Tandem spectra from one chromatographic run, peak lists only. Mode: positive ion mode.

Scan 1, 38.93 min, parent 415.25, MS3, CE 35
M/Z | Relative intensity
183.080 | 0.260
204.990 | 0.089
211.110 | 1.000
318.103 | 0.088
397.378 | 0.048

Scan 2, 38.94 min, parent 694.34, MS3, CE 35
M/Z | Relative intensity
414.235 | 0.089
460.550 | 0.046
478.249 | 0.278
492.297 | 0.069
496.094 | 0.040
548.249 | 0.051
594.595 | 0.042
612.312 | 0.099
617.273 | 0.042
630.425 | 1.000
632.434 | 0.040
640.356 | 0.044
658.366 | 0.197
676.420 | 0.525

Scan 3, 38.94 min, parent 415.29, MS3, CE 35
M/Z | Relative intensity
183.179 | 0.152
187.940 | 0.105
205.092 | 0.104
211.141 | 1.000
318.388 | 0.146
397.110 | 0.057

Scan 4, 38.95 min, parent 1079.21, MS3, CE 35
M/Z | Relative intensity
324.466 | 0.056
485.507 | 0.067
569.609 | 0.093
947.574 | 0.049
959.411 | 0.142
1029.783 | 0.267
1031.451 | 0.087
1032.717 | 0.058
1045.205 | 0.052
1050.225 | 0.042
1051.171 | 0.075
1054.470 | 1.000
1055.286 | 0.086

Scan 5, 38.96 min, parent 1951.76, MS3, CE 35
M/Z | Relative intensity
1859.357 | 0.119
1875.910 | 0.061
1886.682 | 0.313
1908.174 | 0.145
1913.507 | 0.066
1918.082 | 0.042
1921.219 | 0.115
1935.884 | 0.199
1944.970 | 0.047
1947.763 | 1.000

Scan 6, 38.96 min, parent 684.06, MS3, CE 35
M/Z | Relative intensity
369.286 | 0.305
466.380 | 0.156
502.389 | 0.317
566.441 | 0.167
575.124 | 0.490
575.779 | 0.297
584.801 | 0.457
585.578 | 0.321
596.046 | 0.151
597.424 | 0.140
607.796 | 0.329
623.508 | 0.135
624.398 | 0.457
630.550 | 0.211
639.972 | 1.000
645.691 | 0.750
649.349 | 0.222
658.667 | 0.147
668.529 | 0.539
670.595 | 0.250
671.463 | 0.318
675.098 | 0.357

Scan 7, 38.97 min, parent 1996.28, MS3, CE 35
M/Z | Relative intensity
1866.717 | 0.066
1893.924 | 0.045
1917.123 | 0.061
1925.534 | 0.181
1929.632 | 0.049
1944.759 | 0.057
1966.760 | 0.053
1972.331 | 0.046
1973.685 | 0.045
1976.749 | 0.094
1977.667 | 0.175
1978.302 | 0.046
1980.914 | 1.000
1983.683 | 0.159
1990.742 | 0.165
1993.621 | 0.101

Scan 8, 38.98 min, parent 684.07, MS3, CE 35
M/Z | Relative intensity
440.192 | 0.331
465.458 | 0.350
484.468 | 0.414
496.824 | 0.316
502.491 | 0.476
503.497 | 0.247
540.228 | 0.297
579.289 | 0.362
584.687 | 1.000
585.996 | 0.415
597.253 | 0.201
607.742 | 0.853
614.292 | 0.775
623.314 | 0.275
630.529 | 0.198
639.845 | 0.500
645.707 | 0.325
646.367 | 0.719
649.818 | 0.496
658.660 | 0.499
668.471 | 0.819
672.218 | 0.367

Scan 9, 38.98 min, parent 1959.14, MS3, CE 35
M/Z | Relative intensity
559.679 | 0.126
1030.869 | 0.106
1801.378 | 0.097
1811.208 | 1.000
1831.353 | 0.104
1871.245 | 0.717
1875.134 | 0.370
1883.568 | 0.321
1884.613 | 0.167
1898.063 | 0.639
1911.351 | 0.097
1913.834 | 0.099
1915.448 | 0.418
1920.298 | 0.124
1920.971 | 0.133
1921.680 | 0.605
1922.764 | 0.926
1925.132 | 0.342
1939.353 | 0.532
1942.368 | 0.181
1949.302 | 0.145
1954.668 | 0.103

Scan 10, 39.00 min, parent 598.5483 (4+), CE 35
M/Z | Relative intensity
437.045 | 0.126
445.839 | 0.251
495.464 | 0.462
558.971 | 0.130
561.704 | 0.211
566.020 | 0.833
585.561 | 0.304
589.865 | 0.350
653.422 | 0.155
719.275 | 0.193
725.327 | 0.848
742.620 | 0.713
748.516 | 0.268
754.205 | 0.516
890.439 | 0.122
1955.344 | 0.286
1969.542 | 1.000
1973.773 | 0.157
1974.756 | 0.131
1978.822 | 0.118
1988.106 | 0.231
1996.199 | 0.146

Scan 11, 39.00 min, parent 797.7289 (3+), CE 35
M/Z | Relative intensity
580.106 | 0.207
678.280 | 0.323
725.419 | 0.386
742.628 | 0.747
743.581 | 0.125
748.422 | 0.327
754.428 | 1.000
786.000 | 0.164
864.735 | 0.234
908.483 | 0.183
915.263 | 0.133
979.875 | 0.280
980.750 | 0.107
1023.885 | 0.140
1087.320 | 0.747
1088.235 | 0.107
1913.175 | 0.221
1927.618 | 0.150
1963.998 | 0.153
1981.087 | 0.728
1983.264 | 0.203
1989.847 | 0.186

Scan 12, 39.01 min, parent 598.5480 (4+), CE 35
M/Z | Relative intensity
436.920 | 0.227
445.794 | 0.382
495.474 | 0.446
541.797 | 0.189
563.034 | 0.212
566.067 | 0.411
576.799 | 0.227
585.452 | 0.243
725.321 | 0.455
738.654 | 0.237
742.634 | 1.000
748.393 | 0.325
754.261 | 0.375
811.918 | 0.167
1911.406 | 0.167
1940.832 | 0.210
1954.968 | 0.857
1957.360 | 0.186
1979.516 | 0.264
1981.767 | 0.562
1996.010 | 0.481
1998.384 | 0.271

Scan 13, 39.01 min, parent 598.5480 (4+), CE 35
M/Z | Relative intensity
446.010 | 0.411
495.456 | 0.360
566.126 | 0.979
589.582 | 0.237
590.267 | 0.134
719.199 | 0.231
725.239 | 1.000
742.644 | 0.787
748.305 | 0.213
754.269 | 0.386
1886.872 | 0.158
1923.609 | 0.160
1928.750 | 0.147
1931.547 | 0.137
1941.437 | 0.434
1947.951 | 0.185
1948.878 | 0.338
1973.221 | 0.126
1994.714 | 0.260
1995.576 | 0.506
1996.826 | 0.212
1998.785 | 0.206

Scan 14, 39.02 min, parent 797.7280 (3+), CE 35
M/Z | Relative intensity
580.158 | 0.209
678.222 | 0.290
725.320 | 0.253
742.724 | 1.000
743.523 | 0.147
748.347 | 0.288
754.451 | 0.838
770.473 | 0.105
786.182 | 0.205
786.982 | 0.114
864.754 | 0.131
908.572 | 0.207
915.000 | 0.100
915.736 | 0.095
979.515 | 0.248
980.326 | 0.283
1023.052 | 0.108
1087.102 | 0.196
1087.827 | 0.512
1968.993 | 0.103
1987.940 | 0.099
1997.064 | 0.100

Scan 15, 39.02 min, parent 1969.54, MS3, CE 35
M/Z | Relative intensity
1856.829 | 0.422
1860.966 | 0.308
1891.127 | 0.168
1893.260 | 0.148
1895.520 | 0.432
1896.818 | 0.255
1905.457 | 0.385
1910.751 | 0.515
1911.608 | 0.338
1914.582 | 0.125
1923.405 | 1.000
1933.971 | 0.369
1936.928 | 0.331
1940.042 | 0.656
1953.843 | 0.133
1958.495 | 0.814
1961.872 | 0.187
1962.792 | 0.245
1964.052 | 0.273
1964.978 | 0.176
1966.275 | 0.983
1967.281 | 0.155

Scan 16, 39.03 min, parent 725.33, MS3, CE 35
M/Z | Relative intensity
422.965 | 0.072
432.726 | 0.264
527.443 | 0.219
536.608 | 0.067
672.926 | 0.250
678.403 | 1.000
690.548 | 0.155
709.822 | 0.086
711.223 | 0.072
716.253 | 0.381

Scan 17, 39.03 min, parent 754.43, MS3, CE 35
M/Z | Relative intensity
429.714 | 0.126
498.308 | 0.134
500.327 | 0.122
515.886 | 0.233
534.285 | 0.106
570.790 | 0.196
579.920 | 0.331
580.653 | 0.513
614.559 | 0.184
672.782 | 0.119
677.792 | 0.180
678.935 | 0.097
682.826 | 0.193
683.707 | 0.126
710.883 | 0.148
714.646 | 0.145
715.589 | 0.186
719.213 | 0.197
729.001 | 0.231
742.550 | 1.000
743.308 | 0.176
745.883 | 0.089

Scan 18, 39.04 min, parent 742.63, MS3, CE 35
M/Z | Relative intensity
486.505 | 0.408
492.314 | 0.093
500.474 | 0.115
518.330 | 0.124
526.029 | 0.232
561.441 | 0.240
585.448 | 0.213
590.722 | 0.238
619.634 | 0.102
620.695 | 0.102
655.489 | 0.096
661.587 | 0.290
668.275 | 0.401
678.050 | 0.688
685.609 | 0.173
696.450 | 0.172
704.532 | 0.192
714.513 | 0.288
724.554 | 0.248
728.710 | 0.576
733.642 | 1.000
734.476 | 0.136

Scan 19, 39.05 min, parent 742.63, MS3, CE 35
M/Z | Relative intensity
309.437 | 0.205
553.105 | 0.073
567.338 | 0.301
605.300 | 0.116
635.550 | 0.880
637.492 | 0.681
645.494 | 0.345
665.672 | 0.136
668.703 | 0.185
671.938 | 0.208
694.594 | 0.389
703.450 | 0.455
725.082 | 0.560
734.074 | 1.000

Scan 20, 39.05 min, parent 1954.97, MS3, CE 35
M/Z | Relative intensity
1706.981 | 0.055
1862.612 | 0.062
1873.699 | 0.304
1877.186 | 0.620
1881.340 | 0.086
1914.507 | 0.061
1922.679 | 0.496
1924.359 | 0.238
1925.961 | 0.078
1943.120 | 0.082
1950.301 | 0.110
1952.902 | 1.000

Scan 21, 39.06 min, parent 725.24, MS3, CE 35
M/Z | Relative intensity
266.432 | 0.596
385.844 | 0.703
554.840 | 0.324
647.811 | 1.000
656.315 | 0.173
682.418 | 0.468
683.078 | 0.583
690.614 | 0.238
694.343 | 0.666
710.838 | 0.912
714.704 | 0.281

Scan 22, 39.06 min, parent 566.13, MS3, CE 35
M/Z | Relative intensity
269.103 | 0.100
371.960 | 0.186
372.820 | 0.173
380.464 | 0.159
385.783 | 0.544
389.168 | 0.247
390.431 | 0.098
443.270 | 0.939
444.989 | 0.120
452.877 | 0.249
486.273 | 0.184
487.367 | 0.087
495.359 | 1.000
496.276 | 0.434
496.951 | 0.104
498.487 | 0.187
516.554 | 0.087
533.578 | 0.200
538.253 | 0.582
552.667 | 0.210
554.673 | 0.745
557.319 | 0.196

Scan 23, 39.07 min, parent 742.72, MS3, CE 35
M/Z | Relative intensity
360.370 | 0.219
386.838 | 0.187
489.643 | 0.452
570.894 | 0.335
581.094 | 0.195
589.305 | 0.290
620.687 | 0.224
633.653 | 0.331
661.018 | 0.760
661.664 | 0.546
662.763 | 1.000
664.750 | 0.412
668.496 | 0.263
674.570 | 0.262
699.459 | 0.215
714.239 | 0.438
719.660 | 0.185
724.886 | 0.237
728.847 | 0.227
730.470 | 0.500
733.531 | 0.608
734.664 | 0.218

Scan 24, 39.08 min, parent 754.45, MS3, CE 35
M/Z | Relative intensity
226.253 | 0.132
299.057 | 0.082
309.989 | 0.114
414.251 | 0.245
512.990 | 0.203
519.021 | 0.254
526.353 | 0.089
581.017 | 0.104
632.249 | 0.110
634.824 | 0.240
668.533 | 0.117
676.764 | 0.154
678.628 | 0.366
679.483 | 0.212
702.993 | 0.101
728.132 | 0.194
731.172 | 0.092
732.461 | 0.093
739.343 | 0.720
742.499 | 1.000
743.286 | 0.168
744.051 | 0.433

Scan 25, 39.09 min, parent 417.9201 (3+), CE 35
M/Z | Relative intensity
256.247 | 0.089
270.118 | 0.079
275.759 | 0.157
337.738 | 0.229
338.358 | 0.069
351.812 | 0.507
401.450 | 0.324
405.923 | 0.723
426.416 | 0.086
442.330 | 0.292
443.507 | 0.060
451.429 | 0.491
539.314 | 0.154
550.450 | 1.000
551.470 | 0.211
560.702 | 0.397
561.553 | 0.094
589.368 | 0.209
688.595 | 0.077
702.406 | 0.306
703.423 | 0.067
713.542 | 0.211

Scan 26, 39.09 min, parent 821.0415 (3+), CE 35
M/Z | Relative intensity
707.120 | 0.043
739.679 | 0.084
782.454 | 0.045
783.202 | 0.329
788.846 | 1.000
794.778 | 0.057
809.940 | 0.069
910.638 | 0.179
911.384 | 0.117
959.349 | 0.089
960.201 | 0.062
967.762 | 0.093
1016.769 | 0.077
1024.371 | 0.073
1059.806 | 0.091
1073.341 | 0.053
1108.849 | 0.072
1981.940 | 0.072
1990.357 | 0.043

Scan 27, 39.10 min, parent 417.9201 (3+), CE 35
M/Z | Relative intensity
270.319 | 0.146
275.679 | 0.208
337.864 | 0.305
351.949 | 0.448
387.467 | 0.104
401.421 | 0.484
405.787 | 0.515
406.456 | 0.304
426.307 | 0.090
442.363 | 0.327
451.401 | 0.423
452.360 | 0.124
539.434 | 0.155
550.427 | 1.000
551.519 | 0.243
560.323 | 0.198
561.167 | 0.243
589.460 | 0.170
702.427 | 0.312
703.445 | 0.072
713.491 | 0.210
714.594 | 0.098

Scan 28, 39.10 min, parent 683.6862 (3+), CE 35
M/Z | Relative intensity
605.409 | 0.102
612.564 | 0.299
627.070 | 0.095
634.397 | 0.183
636.113 | 0.418
640.391 | 0.103
645.089 | 0.254
651.030 | 1.000
672.166 | 0.102
733.191 | 0.088
741.936 | 0.196
742.545 | 0.110
779.439 | 0.094
797.792 | 0.128
806.651 | 0.278
838.760 | 0.099
854.298 | 0.092
863.002 | 0.148
863.628 | 0.190
907.312 | 0.202
918.596 | 0.243
927.339 | 0.164

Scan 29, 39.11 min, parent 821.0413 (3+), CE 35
M/Z | Relative intensity
739.699 | 0.075
782.933 | 0.248
783.746 | 0.062
788.778 | 1.000
809.769 | 0.079
910.845 | 0.295
959.746 | 0.126
967.639 | 0.119
1016.815 | 0.123
1024.174 | 0.062
1059.798 | 0.077
1073.374 | 0.050
1108.642 | 0.145
1896.212 | 0.077
1937.450 | 0.049
1953.407 | 0.049
1973.979 | 0.072
1979.565 | 0.177
1985.468 | 0.319
1991.424 | 0.080
1996.454 | 0.051
1997.233 | 0.066

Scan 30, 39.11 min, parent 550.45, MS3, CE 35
M/Z | Relative intensity
180.211 | 0.062
239.214 | 0.471
256.236 | 0.477
285.611 | 0.077
295.168 | 0.173
357.306 | 0.048
374.490 | 0.065
385.409 | 0.135
402.314 | 0.211
419.415 | 0.135
434.253 | 0.276
437.377 | 1.000
451.442 | 0.084
515.524 | 0.230
516.421 | 0.087
533.390 | 0.179
534.284 | 0.048

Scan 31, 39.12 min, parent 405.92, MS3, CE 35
M/Z | Relative intensity
157.011 | 0.040
197.229 | 0.044
233.180 | 0.876
234.282 | 0.109
257.418 | 0.050
261.035 | 1.000
262.167 | 0.357
274.907 | 0.079
326.502 | 0.102
340.190 | 0.365
349.322 | 0.503
349.944 | 0.071
367.273 | 0.044

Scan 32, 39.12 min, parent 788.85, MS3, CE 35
M/Z | Relative intensity
245.978 | 0.327
317.151 | 0.580
516.342 | 0.101
630.302 | 0.114
631.489 | 0.145
640.443 | 0.110
645.494 | 0.177
662.783 | 0.122
668.515 | 0.174
676.403 | 0.104
678.107 | 0.167
683.298 | 0.136
701.219 | 0.248
707.053 | 1.000
725.908 | 0.105
734.159 | 0.125
750.751 | 0.181
754.108 | 0.340
755.603 | 0.117
756.722 | 0.137
773.795 | 0.162
777.397 | 0.330

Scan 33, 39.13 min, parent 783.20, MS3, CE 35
M/Z | Relative intensity
278.184 | 0.277
300.168 | 0.273
303.126 | 0.242
373.466 | 0.376
413.355 | 0.333
568.485 | 0.745
576.408 | 0.208
607.466 | 0.191
624.243 | 1.000
640.158 | 0.551
651.773 | 0.236
671.881 | 0.535
673.298 | 0.280
678.202 | 0.593
683.417 | 0.593
699.244 | 0.278
711.981 | 0.520
718.135 | 0.475
750.438 | 0.362
754.399 | 0.180
766.607 | 0.280
772.238 | 0.453

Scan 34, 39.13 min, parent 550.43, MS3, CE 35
M/Z | Relative intensity
195.168 | 0.047
239.179 | 0.797
256.182 | 1.000
273.091 | 0.043
277.971 | 0.046
295.301 | 0.245
319.203 | 0.065
357.260 | 0.048
374.416 | 0.089
385.259 | 0.094
391.052 | 0.057
402.358 | 0.241
403.449 | 0.043
419.293 | 0.290
420.440 | 0.174
434.263 | 0.326
437.280 | 0.861
438.282 | 0.168
452.468 | 0.049
515.588 | 0.369
526.262 | 0.043
533.343 | 0.168

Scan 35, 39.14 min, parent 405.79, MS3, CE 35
M/Z | Relative intensity
233.137 | 1.000
234.415 | 0.094
260.484 | 0.093
261.219 | 0.438
277.251 | 0.049
304.402 | 0.048
349.281 | 0.574
349.941 | 0.256
397.350 | 0.083

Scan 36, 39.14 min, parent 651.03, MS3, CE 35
M/Z | Relative intensity
225.992 | 0.177
237.084 | 0.106
338.286 | 0.067
435.943 | 0.146
455.407 | 0.087
468.376 | 0.127
469.348 | 0.145
530.391 | 0.163
557.391 | 0.272
558.176 | 0.109
572.409 | 0.174
581.450 | 0.085
585.834 | 0.084
601.552 | 0.129
607.189 | 0.292
612.290 | 0.083
613.127 | 0.105
621.911 | 0.278
626.980 | 0.408
633.834 | 0.169
636.035 | 0.674
639.272 | 1.000

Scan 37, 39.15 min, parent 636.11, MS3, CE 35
M/Z | Relative intensity
393.464 | 0.072
509.074 | 0.154
510.255 | 0.113
518.015 | 1.000
521.217 | 0.058
527.094 | 0.101
531.010 | 0.052
552.604 | 0.214
561.542 | 0.220
570.316 | 0.108
570.942 | 0.083
578.755 | 0.140
580.435 | 0.121
588.016 | 0.050
592.839 | 0.114
610.290 | 0.090
612.875 | 0.111
618.157 | 0.211
626.212 | 0.064
626.856 | 0.926
627.518 | 0.544

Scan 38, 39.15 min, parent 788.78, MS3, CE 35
M/Z | Relative intensity
246.183 | 0.181
281.918 | 0.114
298.881 | 0.167
300.186 | 0.234
313.332 | 0.101
317.067 | 0.230
430.119 | 0.200
431.156 | 0.091
502.466 | 0.267
510.815 | 0.096
640.034 | 0.105
645.610 | 0.342
651.941 | 0.155
683.231 | 0.354
689.471 | 0.105
698.733 | 0.125
706.977 | 1.000
745.596 | 0.229
750.516 | 0.274
754.108 | 0.136
755.251 | 0.120
778.456 | 0.113

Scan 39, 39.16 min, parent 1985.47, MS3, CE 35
M/Z | Relative intensity
1817.808 | 0.126
1845.322 | 0.102
1870.078 | 0.260
1877.663 | 0.128
1882.812 | 0.241
1886.966 | 0.317
1898.395 | 0.145
1907.343 | 0.093
1930.359 | 0.131
1941.688 | 0.218
1947.335 | 0.172
1948.022 | 0.885
1951.166 | 0.181
1953.483 | 0.149
1955.000 | 0.115
1958.362 | 0.380
1965.115 | 0.098
1968.551 | 1.000
1970.457 | 0.414
1981.283 | 0.126
1982.115 | 0.159
1983.734 | 0.127

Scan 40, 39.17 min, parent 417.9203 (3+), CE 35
M/Z | Relative intensity
256.138 | 0.106
270.247 | 0.137
275.680 | 0.206
337.724 | 0.158
351.817 | 0.438
387.458 | 0.089
401.239 | 0.284
401.984 | 0.091
402.906 | 0.078
405.900 | 0.684
442.300 | 0.351
451.344 | 0.525
539.391 | 0.167
550.422 | 1.000
551.469 | 0.179
560.552 | 0.402
561.514 | 0.104
589.459 | 0.247
688.546 | 0.077
702.485 | 0.277
703.549 | 0.092
713.481 | 0.203

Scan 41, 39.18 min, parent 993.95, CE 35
M/Z | Relative intensity
836.525 | 0.154
873.158 | 0.216
873.893 | 0.058
884.963 | 0.226
907.418 | 0.099
910.776 | 0.183
924.473 | 0.075
927.789 | 0.139
930.019 | 0.078
933.354 | 0.672
937.112 | 0.065
944.078 | 0.372
947.536 | 1.000
954.878 | 0.307
960.928 | 0.084
961.931 | 0.088
962.685 | 0.067
967.153 | 0.119
973.035 | 0.062
974.680 | 0.154
979.962 | 0.550
980.629 | 0.130

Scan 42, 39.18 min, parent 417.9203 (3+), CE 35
M/Z | Relative intensity
270.126 | 0.104
275.685 | 0.148
276.373 | 0.083
337.760 | 0.205
338.402 | 0.071
351.862 | 0.448
401.370 | 0.373
405.976 | 0.729
426.293 | 0.074
442.278 | 0.319
451.406 | 0.420
452.488 | 0.082
539.491 | 0.140
550.434 | 1.000
551.453 | 0.271
560.437 | 0.214
561.286 | 0.215
589.431 | 0.151
702.434 | 0.219
703.429 | 0.088
713.525 | 0.225
714.605 | 0.103

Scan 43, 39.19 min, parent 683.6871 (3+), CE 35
M/Z | Relative intensity
605.121 | 0.098
612.684 | 0.275
634.314 | 0.134
636.040 | 0.279
640.433 | 0.125
645.055 | 0.269
650.986 | 0.960
741.848 | 0.157
742.665 | 0.113
779.459 | 0.113
797.677 | 0.188
806.769 | 0.278
863.181 | 0.249
864.057 | 0.113
907.088 | 0.083
918.338 | 0.193
927.372 | 0.125
1901.227 | 0.171
1941.353 | 0.099
1977.917 | 1.000
1979.093 | 0.088
1992.935 | 0.127

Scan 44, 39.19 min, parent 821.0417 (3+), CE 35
M/Z | Relative intensity
739.528 | 0.060
740.169 | 0.044
783.104 | 0.213
788.841 | 1.000
809.748 | 0.113
910.818 | 0.182
911.582 | 0.047
959.395 | 0.051
960.151 | 0.071
967.784 | 0.100
1008.315 | 0.049
1016.484 | 0.057
1017.302 | 0.060
1024.198 | 0.056
1060.212 | 0.076
1073.437 | 0.079
1108.606 | 0.047
1913.578 | 0.089
1965.825 | 0.066
1987.641 | 0.169
1989.895 | 0.051
1999.425 | 0.061

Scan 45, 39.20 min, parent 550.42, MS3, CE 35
M/Z | Relative intensity
239.180 | 0.861
240.274 | 0.127
256.270 | 0.760
295.063 | 0.200
321.643 | 0.054
348.310 | 0.063
357.153 | 0.098
378.555 | 0.154
402.145 | 0.412
403.408 | 0.174
419.225 | 0.094
420.544 | 0.101
424.405 | 0.059
434.421 | 0.277
437.370 | 1.000
438.369 | 0.072
487.559 | 0.065
504.463 | 0.056
505.749 | 0.060
515.525 | 0.285
516.380 | 0.154
533.494 | 0.314

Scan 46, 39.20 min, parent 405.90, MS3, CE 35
M/Z | Relative intensity
233.117 | 0.823
234.211 | 0.109
261.133 | 1.000
321.347 | 0.067
340.733 | 0.326
349.394 | 0.953
382.816 | 0.118

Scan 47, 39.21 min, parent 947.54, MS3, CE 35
M/Z | Relative intensity
339.199 | 0.175
353.406 | 0.102
403.223 | 0.092
409.385 | 0.354
429.420 | 0.110
600.078 | 0.165
616.144 | 0.488
695.448 | 0.306
701.393 | 0.121
720.556 | 0.216
723.531 | 0.175
769.690 | 0.102
850.602 | 0.386
864.595 | 0.510
869.433 | 0.166
876.210 | 0.305
884.310 | 0.424
889.392 | 0.197
916.402 | 0.262
922.340 | 0.114
925.011 | 0.639
927.908 | 1.000

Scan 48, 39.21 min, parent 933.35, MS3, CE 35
M/Z | Relative intensity
339.197 | 0.082
484.922 | 0.082
578.748 | 0.224
600.421 | 0.197
618.473 | 0.129
622.647 | 0.158
632.509 | 0.419
740.793 | 0.362
775.375 | 0.342
786.766 | 0.070
824.851 | 0.184
842.342 | 0.278
848.986 | 0.312
853.554 | 0.220
860.192 | 0.543
861.966 | 0.248
866.794 | 0.173
867.441 | 0.107
897.664 | 0.202
907.941 | 0.193
910.448 | 0.210
913.683 | 1.000

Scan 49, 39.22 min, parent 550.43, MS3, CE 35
M/Z | Relative intensity
197.200 | 0.053
239.118 | 0.380
240.121 | 0.062
256.239 | 0.220
295.188 | 0.191
303.214 | 0.047
348.405 | 0.058
374.224 | 0.047
385.242 | 0.089
402.307 | 0.072
419.339 | 0.171
434.429 | 0.152
437.369 | 1.000
438.503 | 0.194
451.597 | 0.055
515.405 | 0.182
516.349 | 0.068
533.256 | 0.131

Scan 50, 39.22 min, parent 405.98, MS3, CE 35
M/Z | Relative intensity
233.209 | 1.000
234.063 | 0.185
261.145 | 0.408
295.296 | 0.068
302.010 | 0.075
340.159 | 0.372
349.269 | 0.268
350.188 | 0.114
360.267 | 0.141
383.020 | 0.226
397.042 | 0.129

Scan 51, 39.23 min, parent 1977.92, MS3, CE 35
M/Z | Relative intensity
1888.824 | 0.100
1904.267 | 0.756
1912.706 | 0.132
1916.225 | 0.727
1917.921 | 0.793
1921.397 | 0.232
1923.083 | 0.138
1924.313 | 0.090
1928.276 | 0.077
1934.914 | 0.883
1942.135 | 0.064
1946.858 | 0.146
1947.472 | 0.466
1948.418 | 0.161
1955.748 | 0.559
1957.098 | 0.138
1961.624 | 0.665
1963.729 | 0.083
1966.990 | 0.180
1970.114 | 1.000
1973.595 | 0.236
1976.232 | 0.369

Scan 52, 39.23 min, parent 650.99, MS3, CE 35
M/Z | Relative intensity
271.204 | 0.065
294.526 | 0.150
339.008 | 0.128
398.207 | 0.079
532.277 | 0.496
561.465 | 0.903
572.999 | 0.241
587.397 | 0.421
606.775 | 0.255
615.879 | 0.122
636.138 | 0.937
639.335 | 1.000

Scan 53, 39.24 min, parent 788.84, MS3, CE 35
M/Z | Relative intensity
228.807 | 0.071
300.043 | 0.254
316.236 | 0.050
317.107 | 0.102
429.972 | 0.068
502.231 | 0.061
527.091 | 0.060
528.395 | 0.046
597.869 | 0.222
649.348 | 0.081
663.172 | 0.194
683.727 | 0.212
698.793 | 0.251
707.156 | 1.000
712.870 | 0.686
725.674 | 0.315
751.192 | 0.080
754.544 | 0.107
777.402 | 0.415
778.741 | 0.139

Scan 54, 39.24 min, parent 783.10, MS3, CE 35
M/Z | Relative intensity
247.145 | 0.141
300.048 | 0.114
461.255 | 0.294
477.899 | 0.406
502.546 | 0.236
554.451 | 0.402
630.871 | 0.701
730.270 | 0.182
739.393 | 0.223
750.905 | 0.940
757.278 | 1.000
759.403 | 0.209
771.008 | 0.297

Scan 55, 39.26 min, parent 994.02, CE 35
M/Z | Relative intensity
766.625 | 0.059
808.062 | 0.056
836.606 | 0.147
859.341 | 0.298
865.290 | 0.097
873.076 | 0.125
881.269 | 0.080
882.150 | 0.106
901.168 | 0.059
914.217 | 0.107
924.275 | 0.074
925.929 | 0.060
927.932 | 0.114
933.389 | 0.386
942.239 | 0.113
947.442 | 0.524
954.623 | 0.113
955.599 | 0.136
959.672 | 0.172
974.887 | 0.204
977.354 | 0.081
980.258 | 1.000

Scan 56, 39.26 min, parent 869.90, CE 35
M/Z | Relative intensity
436.306 | 0.160
558.332 | 0.127
633.954 | 0.170
699.488 | 0.137
716.592 | 0.146
746.383 | 0.163
770.564 | 0.267
777.671 | 0.851
784.320 | 0.118
786.822 | 0.180
801.293 | 0.287
803.712 | 0.164
812.200 | 0.129
816.951 | 0.232
828.653 | 0.142
840.854 | 0.312
841.776 | 0.395
844.796 | 1.000
845.402 | 0.379
852.064 | 0.126
855.502 | 0.652
859.222 | 0.176

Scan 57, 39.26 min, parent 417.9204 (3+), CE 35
M/Z | Relative intensity
270.236 | 0.089
275.806 | 0.144
302.107 | 0.155
337.726 | 0.242
351.808 | 0.431
401.452 | 0.414
402.773 | 0.113
406.040 | 0.585
426.318 | 0.095
442.347 | 0.306
451.409 | 0.525
452.388 | 0.082
539.485 | 0.183
550.459 | 1.000
551.442 | 0.182
560.271 | 0.142
560.917 | 0.207
589.349 | 0.210
702.468 | 0.344
703.573 | 0.068
713.549 | 0.255
810.541 | 0.072

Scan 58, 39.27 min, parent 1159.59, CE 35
M/Z | Relative intensity
873.274 | 0.128
921.370 | 0.232
954.851 | 0.245
955.570 | 0.122
1020.912 | 0.260
1023.498 | 0.142
1049.080 | 0.123
1076.820 | 0.136
1091.267 | 0.161
1101.054 | 0.153
1108.845 | 0.126
1109.756 | 0.475
1110.523 | 0.234
1112.074 | 0.127
1113.755 | 0.197
1127.818 | 0.267
1133.233 | 0.123
1136.885 | 0.201
1138.257 | 0.244
1140.324 | 0.573
1143.149 | 1.000
1145.028 | 0.427

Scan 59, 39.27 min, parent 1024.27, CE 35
M/Z | Relative intensity
810.233 | 0.074
992.240 | 0.068
1005.118 | 0.124
1008.077 | 1.000

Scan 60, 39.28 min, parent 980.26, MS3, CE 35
M/Z | Relative intensity
314.158 | 0.217
371.365 | 0.450
519.502 | 0.717
599.986 | 0.146
641.218 | 0.295
680.314 | 0.114
743.602 | 0.542
786.443 | 0.542
852.087 | 0.235
866.640 | 0.923
869.502 | 0.099
879.170 | 0.218
921.838 | 0.642
945.511 | 0.428
947.336 | 0.612
954.277 | 1.000
957.398 | 0.745
960.600 | 0.910

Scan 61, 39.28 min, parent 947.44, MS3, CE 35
M/Z | Relative intensity
468.139 | 0.052
581.268 | 0.168
600.267 | 0.353
680.276 | 0.108
838.150 | 1.000
839.184 | 0.063
840.527 | 0.146
892.503 | 0.113
897.811 | 0.110
900.352 | 0.072
901.795 | 0.084
910.987 | 0.627
915.971 | 0.397
921.462 | 0.117
922.620 | 0.187
924.679 | 0.994
925.427 | 0.187
927.572 | 0.192
929.834 | 0.108
930.550 | 0.144

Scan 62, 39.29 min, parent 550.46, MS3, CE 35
M/Z | Relative intensity
197.092 | 0.106
238.055 | 0.088
239.209 | 0.466
256.235 | 0.373
274.404 | 0.045
275.306 | 0.057
295.277 | 0.117
296.267 | 0.082
348.512 | 0.104
357.029 | 0.064
359.283 | 0.168
384.832 | 0.102
402.500 | 0.094
419.582 | 0.063
420.252 | 0.052
434.336 | 0.111
437.383 | 1.000
487.251 | 0.075
490.347 | 0.052
515.413 | 0.206
532.366 | 0.116
533.367 | 0.135

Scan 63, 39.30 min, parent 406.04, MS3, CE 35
M/Z | Relative intensity
233.017 | 0.129
234.294 | 0.043
259.303 | 0.154
261.186 | 1.000
291.400 | 0.099
293.530 | 0.051
295.777 | 0.127
340.135 | 0.230
349.290 | 0.873
360.211 | 0.228
382.821 | 0.221

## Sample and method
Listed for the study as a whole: food metagenome, blank sample
MS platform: LTQ-FT (Thermo Fisher Scientific)
Sample: organism: food metagenome; food: Liquid milk
Title: Untargeted metabolome analysis of foods using LC-MS (1)
Repository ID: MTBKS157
